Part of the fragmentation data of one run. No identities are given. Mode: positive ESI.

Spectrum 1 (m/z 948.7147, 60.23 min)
M/Z & Int. \\
456.1223 & 40 \\
490.3784 & 20 \\
494.5577 & 10 \\
592.7307 & 25 \\
693.5676 & 15 \\
707.5695 & 34 \\
782.7856 & 26 \\
786.8257 & 8 \\
816.0754 & 9 \\
889.2888 & 100 \\
891.7214 & 42 \\
912.0157 & 33 \\
930.2804 & 27 \\
930.9447 & 76 \\
931.5699 & 10 \\

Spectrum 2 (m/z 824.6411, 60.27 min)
M/Z & Int. \\
184.0036 & 100 \\
185.0580 & 13 \\
186.1133 & 6 \\
425.3163 & 1 \\
462.5064 & 1 \\
639.7922 & 3 \\
641.5774 & 5 \\
681.6356 & 5 \\
682.7856 & 4 \\
683.7479 & 28 \\
765.6222 & 15 \\
781.6699 & 1 \\
806.6177 & 3 \\
807.6664 & 2 \\

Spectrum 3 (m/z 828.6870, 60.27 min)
M/Z & Int. \\
184.0101 & 75 \\
185.2040 & 40 \\
197.9017 & 6 \\
276.1562 & 19 \\
309.2845 & 26 \\
320.2867 & 16 \\
322.9538 & 20 \\
353.2117 & 47 \\
365.1598 & 19 \\
396.1785 & 20 \\
453.7235 & 14 \\
488.2674 & 28 \\
517.3722 & 9 \\
527.4643 & 19 \\
536.3113 & 14 \\
542.6636 & 28 \\
643.8842 & 38 \\
645.6827 & 14 \\
666.6935 & 100 \\
673.8628 & 9 \\
705.6364 & 29 \\
750.7485 & 13 \\
766.8547 & 16 \\
769.6973 & 80 \\
778.7366 & 25 \\
785.5624 & 16 \\
809.6442 & 25 \\
811.4026 & 23 \\

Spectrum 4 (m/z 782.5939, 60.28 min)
M/Z & Int. \\
146.9800 & 37 \\
164.0061 & 2 \\
184.0710 & 49 \\
264.2654 & 6 \\
389.2991 & 1 \\
390.3040 & 3 \\
391.3087 & 3 \\
392.3200 & 2 \\
393.3207 & 1 \\
417.3320 & 2 \\
418.3352 & 3 \\
419.3395 & 2 \\
577.4691 & 2 \\
577.5521 & 29 \\
599.4730 & 10 \\
599.5487 & 10 \\
602.5809 & 2 \\
641.5801 & 2 \\
723.5225 & 100 \\
782.5945 & 28 \\

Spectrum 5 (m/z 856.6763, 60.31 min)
M/Z & Int. \\
184.0818 & 100 \\
476.2176 & 22 \\
487.1904 & 15 \\
496.5131 & 30 \\
515.5836 & 13 \\
530.5391 & 11 \\
573.3865 & 20 \\
638.3939 & 13 \\
673.8517 & 29 \\
708.7117 & 6 \\
769.7715 & 13 \\
797.2939 & 25 \\
799.9181 & 18 \\
838.7244 & 29 \\
839.5851 & 63 \\

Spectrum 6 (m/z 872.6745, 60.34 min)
M/Z & Int. \\
184.0704 & 39 \\
423.3373 & 7 \\
464.4221 & 100 \\
466.5389 & 8 \\
475.4261 & 9 \\
484.2700 & 14 \\
490.4439 & 41 \\
491.4586 & 10 \\
492.4167 & 52 \\
494.4500 & 8 \\
496.2784 & 10 \\
506.5246 & 12 \\
560.6223 & 13 \\
563.3705 & 9 \\
564.4756 & 23 \\
565.6587 & 17 \\
566.4678 & 21 \\
588.3545 & 8 \\
589.8570 & 15 \\
593.5291 & 9 \\
608.2847 & 8 \\
616.8467 & 7 \\
629.7543 & 7 \\
631.5420 & 12 \\
687.7655 & 18 \\
689.4988 & 11 \\
727.6981 & 20 \\
731.7189 & 57 \\
749.5193 & 20 \\
812.6862 & 83 \\
813.6707 & 87 \\
828.6565 & 13 \\
829.5468 & 58 \\
854.2399 & 32 \\
855.5732 & 29 \\
872.6707 & 35 \\

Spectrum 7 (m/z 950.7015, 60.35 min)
M/Z & Int. \\
274.0797 & 21 \\
390.2754 & 44 \\
488.5298 & 25 \\
537.4483 & 20 \\
546.2947 & 24 \\
586.3123 & 25 \\
612.6558 & 55 \\
620.5490 & 47 \\
642.6466 & 56 \\
666.3575 & 72 \\
693.5033 & 23 \\
733.8435 & 24 \\
744.2914 & 40 \\
759.5913 & 23 \\
768.7711 & 95 \\
788.5626 & 26 \\
790.9873 & 21 \\
809.8337 & 41 \\
827.7341 & 62 \\
833.8188 & 23 \\
853.5524 & 40 \\
866.6630 & 34 \\
872.7108 & 27 \\
874.5515 & 62 \\
879.8904 & 31 \\
887.3309 & 22 \\
888.5554 & 43 \\
890.7454 & 44 \\
891.7119 & 97 \\
902.7253 & 35 \\
921.3835 & 33 \\
922.9683 & 20 \\
932.1014 & 100 \\
932.8005 & 78 \\
933.4728 & 30 \\
941.5364 & 57 \\

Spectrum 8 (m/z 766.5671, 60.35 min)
M/Z & Int. \\
91.0532 & 7 \\
93.0688 & 7 \\
95.0845 & 10 \\
97.0637 & 4 \\
105.0687 & 8 \\
107.0844 & 6 \\
109.1000 & 6 \\
117.0685 & 5 \\
119.0842 & 13 \\
120.9646 & 3 \\
121.0997 & 10 \\
129.0531 & 8 \\
131.0840 & 6 \\
133.0996 & 9 \\
135.1151 & 5 \\
146.9799 & 23 \\
147.1150 & 4 \\
157.0991 & 4 \\
164.0062 & 4 \\
171.1145 & 3 \\
184.0709 & 100 \\
186.0752 & 4 \\
203.1767 & 13 \\
264.2656 & 5 \\
269.2224 & 4 \\
279.2649 & 6 \\
308.3274 & 16 \\
361.2695 & 43 \\
375.2847 & 3 \\
389.3000 & 9 \\
406.3031 & 21 \\
561.5155 & 4 \\
583.5002 & 3 \\
625.5039 & 3 \\
668.4667 & 14 \\
707.4887 & 11 \\

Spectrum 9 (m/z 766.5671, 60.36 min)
M/Z & Int. \\
183.9958 & 12 \\
264.2883 & 18 \\
404.1731 & 1 \\
406.2931 & 16 \\
465.2804 & 2 \\
470.2685 & 2 \\
480.3635 & 2 \\
482.3014 & 1 \\
583.5242 & 7 \\
586.7045 & 36 \\
604.7214 & 14 \\
625.5903 & 8 \\
642.6348 & 3 \\
668.5208 & 28 \\
704.9771 & 1 \\
707.5603 & 100 \\
708.2972 & 4 \\
723.6637 & 18 \\
748.7626 & 14 \\
749.5707 & 2 \\

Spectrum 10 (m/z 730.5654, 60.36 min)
M/Z & Int. \\
95.0846 & 2 \\
97.1002 & 2 \\
109.1000 & 2 \\
111.1156 & 2 \\
121.0997 & 2 \\
123.1155 & 1 \\
135.1152 & 2 \\
149.1306 & 1 \\
184.0711 & 35 \\
247.2396 & 1 \\
265.2490 & 2 \\
266.2809 & 2 \\
294.3121 & 3 \\
337.2701 & 4 \\
338.2736 & 7 \\
339.2853 & 100 \\
340.2887 & 10 \\
341.2917 & 6 \\
353.3011 & 4 \\
364.2571 & 8 \\
366.3046 & 1 \\
367.3163 & 48 \\
390.2723 & 2 \\
391.2761 & 2 \\
392.2878 & 18 \\
393.2911 & 1 \\
589.5493 & 17 \\
712.5529 & 1 \\

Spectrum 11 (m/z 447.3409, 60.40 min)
M/Z & Int. \\
149.0214 & 100 \\
184.0690 & 8 \\
190.8273 & 3 \\
399.2825 & 4 \\

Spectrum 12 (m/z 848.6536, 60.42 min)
M/Z & Int. \\
184.0303 & 100 \\
393.4186 & 2 \\
484.2746 & 7 \\
510.3833 & 2 \\
545.5364 & 6 \\
549.5027 & 2 \\
550.4937 & 2 \\
552.3079 & 7 \\
582.6480 & 8 \\
593.4761 & 4 \\
606.0375 & 4 \\
610.6274 & 7 \\
612.7324 & 3 \\
634.5374 & 3 \\
641.7834 & 7 \\
665.8564 & 3 \\
669.2572 & 7 \\
686.7135 & 6 \\
707.8132 & 12 \\
725.7360 & 2 \\
762.6217 & 8 \\
789.6018 & 27 \\
790.3331 & 6 \\
830.7244 & 8 \\

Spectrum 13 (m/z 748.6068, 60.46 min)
M/Z & Int. \\
183.9986 & 100 \\
185.0339 & 20 \\
186.0219 & 5 \\
364.3005 & 1 \\
563.5433 & 2 \\
606.6099 & 5 \\
607.5995 & 11 \\

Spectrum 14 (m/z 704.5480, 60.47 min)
M/Z & Int. \\
95.0845 & 8 \\
97.1001 & 4 \\
104.1060 & 1 \\
109.1000 & 5 \\
111.1154 & 1 \\
121.0999 & 1 \\
123.1153 & 2 \\
124.9985 & 6 \\
135.1150 & 1 \\
137.1310 & 1 \\
184.0710 & 100 \\
185.0746 & 11 \\
239.2338 & 2 \\
257.2442 & 6 \\
266.2808 & 2 \\
267.2844 & 1 \\
294.3120 & 14 \\
312.3230 & 1 \\
313.2701 & 52 \\
339.2849 & 3 \\
340.2889 & 4 \\
341.2986 & 5 \\
364.2543 & 1 \\
392.2875 & 7 \\

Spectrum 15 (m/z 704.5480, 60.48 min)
M/Z & Int. \\
364.7649 & 55 \\
377.4233 & 27 \\
448.4404 & 100 \\
551.5198 & 37 \\
559.7522 & 17 \\
632.5715 & 34 \\
649.8232 & 79 \\
651.8925 & 20 \\
685.8143 & 53 \\

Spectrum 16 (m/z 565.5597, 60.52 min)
M/Z & Int. \\
281.2920 & 26 \\
282.2756 & 99 \\
299.3023 & 38 \\
309.3228 & 25 \\
310.3065 & 100 \\
327.3329 & 35 \\
565.5568 & 2 \\

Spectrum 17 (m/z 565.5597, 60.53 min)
M/Z & Int. \\
151.1141 & 2 \\
192.9315 & 2 \\
202.0267 & 3 \\
203.0596 & 2 \\
255.2829 & 3 \\
281.2409 & 100 \\
282.3126 & 26 \\
299.3059 & 53 \\
309.2859 & 82 \\
369.2107 & 5 \\
376.9484 & 1 \\
431.0648 & 5 \\
505.4655 & 3 \\
535.4423 & 3 \\
537.3545 & 5 \\
547.6526 & 26 \\
548.8332 & 12 \\

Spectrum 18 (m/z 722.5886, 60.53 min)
M/Z & Int. \\
104.1058 & 1 \\
124.9984 & 3 \\
184.0710 & 100 \\
185.0745 & 26 \\
186.0753 & 11 \\

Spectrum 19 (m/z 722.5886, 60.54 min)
M/Z & Int. \\
184.0034 & 100 \\
184.9307 & 13 \\
185.7878 & 3 \\
402.2171 & 5 \\
417.4781 & 3 \\
427.2050 & 5 \\
465.5249 & 11 \\
466.4782 & 6 \\
481.3423 & 5 \\
482.4979 & 9 \\
511.4187 & 3 \\
576.6329 & 8 \\
577.5921 & 30 \\
597.7979 & 10 \\
598.6588 & 3 \\
599.5942 & 26 \\
624.8806 & 13 \\
641.5889 & 6 \\
679.5374 & 16 \\
681.6478 & 19 \\
686.0532 & 4 \\
696.2473 & 5 \\
699.3065 & 2 \\
704.3821 & 12 \\
706.7075 & 4 \\

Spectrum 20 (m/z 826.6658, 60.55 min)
M/Z & Int. \\
183.9629 & 100 \\
185.0366 & 25 \\
186.0056 & 10 \\
222.0147 & 2 \\
263.2194 & 1 \\
283.3436 & 1 \\
355.0022 & 2 \\
381.3086 & 1 \\
508.5398 & 1 \\
509.4224 & 1 \\
510.2711 & 1 \\
557.4272 & 3 \\
558.3735 & 2 \\
596.7007 & 2 \\
617.7279 & 1 \\
619.6980 & 4 \\
627.6165 & 4 \\
641.6363 & 12 \\
643.5111 & 5 \\
659.7848 & 1 \\
671.4698 & 2 \\
683.7094 & 1 \\
684.6367 & 2 \\
685.6947 & 15 \\
699.0176 & 2 \\
728.9266 & 2 \\
739.5493 & 6 \\
766.3088 & 1 \\
767.6001 & 79 \\
769.1656 & 2 \\
770.4137 & 2 \\
783.5635 & 7 \\
791.6921 & 1 \\
795.2985 & 3 \\
808.7058 & 12 \\
809.9714 & 1 \\

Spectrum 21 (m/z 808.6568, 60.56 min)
M/Z & Int. \\
95.0846 & 2 \\
97.1001 & 1 \\
109.1000 & 2 \\
121.0999 & 2 \\
135.1152 & 1 \\
146.9799 & 4 \\
184.0711 & 13 \\
247.2391 & 1 \\
252.2656 & 18 \\
264.2654 & 100 \\
266.2808 & 2 \\
282.2758 & 10 \\
394.3630 & 1 \\
603.5725 & 1 \\
616.5955 & 3 \\
625.5003 & 1 \\
628.5946 & 12 \\
630.6105 & 6 \\
646.6046 & 2 \\
749.5372 & 3 \\

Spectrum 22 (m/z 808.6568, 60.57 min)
M/Z & Int. \\
264.2181 & 3 \\
382.4330 & 2 \\
616.6330 & 6 \\
628.6231 & 100 \\
629.5701 & 2 \\
630.6550 & 11 \\
646.6042 & 42 \\
647.4065 & 1 \\
790.6670 & 1 \\

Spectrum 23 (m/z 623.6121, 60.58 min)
M/Z & Int. \\
265.2329 & 7 \\
273.2148 & 3 \\
282.2303 & 6 \\
287.1833 & 2 \\
292.2928 & 2 \\
296.7632 & 4 \\
313.2614 & 6 \\
319.2888 & 5 \\
325.1265 & 3 \\
339.4111 & 8 \\
341.3522 & 2 \\
355.0229 & 5 \\
367.4035 & 2 \\
407.4329 & 6 \\
419.5145 & 3 \\
467.3125 & 4 \\
469.5086 & 3 \\
505.7190 & 8 \\
521.6063 & 2 \\
526.6490 & 2 \\
528.4265 & 4 \\
531.8336 & 5 \\
535.5919 & 3 \\
549.5040 & 3 \\
563.2067 & 3 \\
565.6313 & 100 \\
566.4534 & 3 \\
567.3811 & 45 \\
590.3626 & 3 \\
591.4918 & 3 \\
593.8033 & 5 \\
603.8792 & 2 \\
605.6902 & 94 \\
606.9244 & 4 \\
611.2022 & 3 \\
615.2652 & 6 \\

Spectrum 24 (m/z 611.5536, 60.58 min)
M/Z & Int. \\
95.0845 & 100 \\
97.1000 & 40 \\
99.1163 & 4 \\
109.0999 & 79 \\
111.1155 & 22 \\
113.0586 & 10 \\
115.0741 & 5 \\
123.1154 & 42 \\
125.1309 & 10 \\
131.0687 & 50 \\
137.1306 & 21 \\
139.1455 & 3 \\
149.0433 & 9 \\
149.0791 & 22 \\
151.1454 & 8 \\
165.1620 & 5 \\
221.0815 & 11 \\
221.2242 & 10 \\
222.0814 & 5 \\
239.0923 & 4 \\
239.2337 & 51 \\
281.0486 & 5 \\
283.2585 & 10 \\
284.2627 & 7 \\
285.0065 & 9 \\
286.0069 & 7 \\
299.0583 & 5 \\
300.0571 & 5 \\
313.2704 & 16 \\
355.0652 & 28 \\
356.0667 & 48 \\
387.3064 & 11 \\
400.9827 & 4 \\
401.9814 & 5 \\
416.0385 & 3 \\
499.2275 & 7 \\

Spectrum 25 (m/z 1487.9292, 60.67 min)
M/Z & Int. \\
632.6259 & 5 \\
714.8007 & 8 \\
718.6560 & 37 \\
720.7325 & 10 \\
728.3708 & 8 \\
740.6147 & 5 \\
742.6355 & 9 \\
744.5621 & 100 \\
746.5848 & 8 \\
758.0099 & 10 \\
758.7271 & 12 \\
768.7961 & 15 \\
770.7485 & 43 \\
771.4423 & 10 \\
772.7234 & 15 \\
776.6211 & 6 \\
781.6724 & 9 \\
784.4533 & 14 \\
798.7030 & 11 \\
832.1835 & 5 \\
855.7482 & 7 \\
882.5620 & 18 \\
889.5475 & 9 \\
929.8995 & 14 \\
1015.8915 & 5 \\
1034.8571 & 11 \\
1096.7922 & 5 \\
1148.2155 & 6 \\
1189.9569 & 5 \\
1216.9059 & 8 \\
1344.9595 & 5 \\
1351.0842 & 5 \\
1409.2686 & 7 \\
1427.6156 & 20 \\
1438.8643 & 6 \\
1470.2360 & 11 \\

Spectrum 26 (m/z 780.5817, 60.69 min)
M/Z & Int. \\
91.0532 & 3 \\
93.0688 & 5 \\
95.0845 & 6 \\
105.0687 & 3 \\
107.0843 & 5 \\
109.1000 & 2 \\
117.0689 & 1 \\
119.0842 & 4 \\
121.0995 & 5 \\
123.1154 & 1 \\
131.0840 & 2 \\
133.0995 & 2 \\
135.1154 & 3 \\
145.0994 & 1 \\
147.1152 & 3 \\
149.1297 & 1 \\
203.1767 & 1 \\
294.3119 & 13 \\
312.3252 & 2 \\
358.3100 & 1 \\
389.3001 & 100 \\
392.2872 & 19 \\
466.3260 & 1 \\

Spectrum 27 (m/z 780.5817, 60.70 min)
M/Z & Int. \\
294.3369 & 1 \\
389.3232 & 44 \\
392.2853 & 100 \\
393.0717 & 1 \\
639.6642 & 2 \\
721.8121 & 1 \\
762.6255 & 19 \\
763.7925 & 1 \\

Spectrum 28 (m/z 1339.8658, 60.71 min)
M/Z & Int. \\
398.3953 & 18 \\
421.8556 & 3 \\
550.4292 & 17 \\
586.9683 & 4 \\
633.1202 & 18 \\
636.5588 & 32 \\
690.2827 & 15 \\
709.6154 & 24 \\
712.8379 & 11 \\
724.9058 & 4 \\
760.3304 & 3 \\
782.6145 & 21 \\
810.9816 & 11 \\
814.0714 & 18 \\
831.7196 & 17 \\
974.9001 & 15 \\
1077.2418 & 22 \\
1119.0494 & 28 \\
1208.3489 & 4 \\
1221.9899 & 17 \\
1247.8365 & 17 \\
1253.8285 & 20 \\
1257.2155 & 7 \\
1279.1455 & 33 \\
1287.8356 & 12 \\
1304.1787 & 20 \\
1321.9611 & 100 \\
1322.7937 & 19 \\

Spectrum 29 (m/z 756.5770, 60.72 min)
M/Z & Int. \\
93.0697 & 1 \\
111.0582 & 1 \\
121.0999 & 2 \\
146.9798 & 14 \\
179.9550 & 1 \\
184.0709 & 100 \\
207.7932 & 1 \\
234.8745 & 1 \\
271.2401 & 1 \\
272.2399 & 2 \\
333.7049 & 1 \\
339.2873 & 3 \\
360.1221 & 1 \\
363.2848 & 13 \\
364.2886 & 19 \\
365.2910 & 13 \\
367.3160 & 24 \\
378.2003 & 1 \\
390.2719 & 3 \\
392.2898 & 3 \\
392.3212 & 2 \\
393.2928 & 6 \\
394.2916 & 3 \\
551.5384 & 10 \\
573.4636 & 4 \\
615.5629 & 14 \\
627.8585 & 1 \\
697.5070 & 31 \\
713.5302 & 1 \\
716.8157 & 1 \\
738.5565 & 2 \\
756.5790 & 13 \\

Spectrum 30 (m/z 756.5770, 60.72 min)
M/Z & Int. \\
184.0092 & 22 \\
185.1516 & 18 \\
279.0093 & 12 \\
393.4836 & 43 \\
445.3675 & 20 \\
473.3014 & 26 \\
488.1956 & 12 \\
633.6102 & 19 \\
635.8916 & 44 \\
658.0459 & 40 \\
678.8137 & 59 \\
687.0729 & 29 \\
697.6854 & 100 \\
698.6210 & 27 \\
712.8087 & 18 \\
715.7106 & 57 \\
724.6348 & 20 \\
725.2920 & 43 \\
740.0756 & 89 \\

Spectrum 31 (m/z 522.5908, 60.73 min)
M/Z & Int. \\
184.0470 & 49 \\
257.1712 & 12 \\
311.2450 & 11 \\
373.0207 & 2 \\
395.3329 & 7 \\
425.7126 & 14 \\
467.2767 & 7 \\
504.4854 & 100 \\

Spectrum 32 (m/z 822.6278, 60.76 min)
M/Z & Int. \\
184.0031 & 100 \\
508.3859 & 2 \\
554.3831 & 8 \\
639.6129 & 2 \\
681.6555 & 6 \\
762.7264 & 2 \\
763.6400 & 11 \\

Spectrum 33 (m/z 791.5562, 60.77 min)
M/Z & Int. \\
124.9984 & 3 \\
184.0710 & 100 \\
185.0745 & 30 \\
186.0753 & 21 \\
187.0785 & 3 \\

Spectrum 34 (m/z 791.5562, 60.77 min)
M/Z & Int. \\
184.0257 & 35 \\
185.1073 & 9 \\
185.9468 & 6 \\
187.0916 & 1 \\
387.4444 & 1 \\
400.2657 & 1 \\
605.6786 & 13 \\
606.5930 & 100 \\
607.7078 & 1 \\
628.9672 & 1 \\
650.7032 & 2 \\
660.0031 & 1 \\
668.6455 & 1 \\
693.6411 & 5 \\
732.8141 & 4 \\
733.6276 & 1 \\
748.7421 & 7 \\
762.9058 & 1 \\
773.8286 & 2 \\
774.8052 & 1 \\

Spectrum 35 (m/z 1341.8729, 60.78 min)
M/Z & Int. \\
324.6992 & 2 \\
366.3201 & 2 \\
367.3375 & 7 \\
390.8843 & 5 \\
476.9552 & 3 \\
552.1434 & 6 \\
595.5422 & 5 \\
633.8674 & 7 \\
739.4204 & 2 \\
766.6597 & 4 \\
782.6843 & 5 \\
791.1400 & 7 \\
812.6255 & 6 \\
816.2887 & 7 \\
913.7731 & 16 \\
999.3143 & 2 \\
1107.4895 & 8 \\
1120.2278 & 20 \\
1175.7908 & 14 \\
1178.7954 & 9 \\
1200.9437 & 8 \\
1282.9814 & 10 \\
1309.9740 & 6 \\
1323.9775 & 100 \\
1334.0986 & 3 \\

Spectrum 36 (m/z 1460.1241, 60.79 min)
M/Z & Int. \\
339.2870 & 4 \\
364.2635 & 18 \\
367.3485 & 10 \\
392.3768 & 9 \\
418.4794 & 1 \\
571.6588 & 3 \\
589.5774 & 28 \\
615.6595 & 2 \\
627.3095 & 1 \\
644.5577 & 1 \\
712.6246 & 8 \\
729.5758 & 8 \\
730.6469 & 100 \\
731.6501 & 1 \\
755.5822 & 1 \\
756.8015 & 2 \\
816.4249 & 2 \\
847.6006 & 2 \\
895.6548 & 1 \\
952.8962 & 21 \\
979.7314 & 3 \\
980.8591 & 21 \\
981.6938 & 2 \\
1286.8199 & 2 \\
1319.1975 & 2 \\
1359.9221 & 3 \\
1396.2517 & 2 \\

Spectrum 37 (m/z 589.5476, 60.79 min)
M/Z & Int. \\
91.0532 & 6 \\
93.0690 & 39 \\
95.0845 & 100 \\
97.0638 & 37 \\
97.1002 & 50 \\
99.0786 & 3 \\
107.0844 & 44 \\
109.1001 & 66 \\
111.0792 & 10 \\
111.1158 & 24 \\
119.0837 & 4 \\
121.0998 & 79 \\
123.1155 & 29 \\
125.0945 & 5 \\
135.1153 & 57 \\
137.1308 & 10 \\
139.1099 & 5 \\
149.1307 & 26 \\
151.1459 & 5 \\
163.1465 & 11 \\
165.1613 & 6 \\
177.1607 & 4 \\
181.1548 & 3 \\
191.7721 & 3 \\
223.7535 & 3 \\
233.2221 & 4 \\
236.2345 & 4 \\
248.9453 & 3 \\
250.2507 & 4 \\
265.2494 & 8 \\
279.2651 & 89 \\
307.2960 & 54 \\
317.3195 & 3 \\
461.9067 & 3 \\
469.1163 & 3 \\
571.5349 & 6 \\

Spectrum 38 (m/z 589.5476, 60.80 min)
M/Z & Int. \\
135.1787 & 44 \\
145.1748 & 7 \\
167.1597 & 9 \\
169.2127 & 6 \\
235.2034 & 5 \\
252.2336 & 100 \\
265.1965 & 21 \\
266.1863 & 6 \\
279.2982 & 85 \\
311.3800 & 14 \\
317.0459 & 12 \\
325.3095 & 10 \\
333.3663 & 23 \\
368.8167 & 11 \\
371.3613 & 15 \\
375.4528 & 12 \\
407.4372 & 10 \\
500.5190 & 23 \\
504.4492 & 13 \\
527.6097 & 14 \\
529.5591 & 22 \\
571.5844 & 73 \\
575.2926 & 9 \\
581.3121 & 15 \\

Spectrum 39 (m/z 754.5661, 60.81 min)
M/Z & Int. \\
91.0533 & 3 \\
93.0689 & 10 \\
95.0846 & 12 \\
97.0638 & 4 \\
97.1002 & 3 \\
105.0687 & 4 \\
107.0845 & 8 \\
109.1000 & 8 \\
119.0843 & 5 \\
120.9648 & 9 \\
121.0999 & 12 \\
123.1155 & 5 \\
129.0532 & 10 \\
131.0840 & 5 \\
133.0998 & 3 \\
135.1153 & 10 \\
145.0995 & 5 \\
147.1151 & 2 \\
149.1308 & 4 \\
159.1151 & 6 \\
161.1304 & 2 \\
164.0064 & 13 \\
173.1304 & 4 \\
205.1924 & 12 \\
271.2390 & 17 \\
289.2490 & 3 \\
294.3122 & 16 \\
312.3226 & 2 \\
363.2852 & 100 \\
364.2569 & 2 \\
391.3160 & 12 \\
392.2880 & 34 \\
590.5512 & 3 \\
612.5312 & 3 \\
710.5093 & 8 \\
711.5131 & 3 \\

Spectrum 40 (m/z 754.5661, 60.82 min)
M/Z & Int. \\
271.2125 & 1 \\
294.3053 & 2 \\
363.2646 & 25 \\
364.2250 & 6 \\
365.3264 & 1 \\
386.2702 & 1 \\
390.2522 & 1 \\
391.4244 & 4 \\
392.2809 & 100 \\
393.2982 & 3 \\
414.2713 & 1 \\
613.5549 & 7 \\
695.5291 & 2 \\
709.5254 & 2 \\
710.5559 & 27 \\
711.5576 & 12 \\
736.5905 & 15 \\

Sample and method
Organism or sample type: Homo sapiens
MS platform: LTQ Orbitrap Velos
Study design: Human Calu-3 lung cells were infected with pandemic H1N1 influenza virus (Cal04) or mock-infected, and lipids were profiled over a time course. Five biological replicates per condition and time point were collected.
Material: cultured lung cells, lipid extract
Time: 36 h
Method: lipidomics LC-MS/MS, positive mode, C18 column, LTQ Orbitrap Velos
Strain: Calu-3
Extract: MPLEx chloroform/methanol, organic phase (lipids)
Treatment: pandemic H1N1 influenza virus (Cal04)
Title: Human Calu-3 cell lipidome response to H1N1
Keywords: omics, lipidomics, H7N9
